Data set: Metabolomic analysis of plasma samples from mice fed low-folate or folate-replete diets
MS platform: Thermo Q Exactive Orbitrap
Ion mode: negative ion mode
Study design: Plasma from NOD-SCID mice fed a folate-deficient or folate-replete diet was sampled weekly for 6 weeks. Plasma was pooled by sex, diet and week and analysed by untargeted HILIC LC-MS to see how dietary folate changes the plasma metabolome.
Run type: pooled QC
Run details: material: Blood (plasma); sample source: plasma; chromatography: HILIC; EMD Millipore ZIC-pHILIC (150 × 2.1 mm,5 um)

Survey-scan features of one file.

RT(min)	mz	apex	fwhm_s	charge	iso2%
10.81	328.879	2.5e4	57	-	-
10.81	327.986	2.1e4	12	-	-
10.81	305.995	2.0e4	56	-	-
10.81	371.067	1.7e4	33	-	-
10.81	262.920	1.6e4	5	-	-
10.83	194.039	2.3e4	19	-	-
10.83	194.119	1.9e4	91	-	-
10.83	268.925	1.5e4	22	-	-
10.85	125.900	7.9e4	12	-	-
10.85	103.004	4.6e4	13	-	-
10.85	300.904	2.4e4	127	-	-
10.85	205.072	2.3e4	18	-	-
10.85	200.174	2.3e4	32	-	-
10.85	146.046	2.0e4	54	-	-
10.85	232.937	1.7e4	18	-	-
10.85	167.072	1.6e4	12	-	-
10.85	90.028	1.5e4	12	-	-
10.87	333.060	9.1e4	10	-	-
10.87	418.848	2.8e4	63	-	-
10.87	297.244	1.9e4	6	-	-
10.87	164.984	1.5e4	10	-	-
10.89	259.023	3.1e4	22	-	-
10.89	268.902	2.1e4	18	-	-
10.89	236.174	2.1e4	33	-	-
10.89	125.025	2.1e4	75	-	-
10.89	366.887	1.9e4	8	-	-
10.89	138.056	1.8e4	25	-	-
10.89	412.092	1.7e4	7	-	-
10.91	78.959	7.5e4	7	-	-
10.91	194.997	1.7e4	8	-	-
10.93	221.061	3.3e4	12	-	-
10.93	283.031	3.1e4	11	-	-
10.93	133.008	2.7e4	10	-	-
10.93	201.039	2.0e4	7	-	-
10.95	361.008	2.6e4	11	-	-
10.95	540.912	2.3e4	10	-	-
10.95	126.905	1.9e4	11	-	-
10.97	133.009	5.6e4	6	-	-
10.97	163.025	5.2e4	29	-	-
10.97	237.988	3.6e4	11	-	-
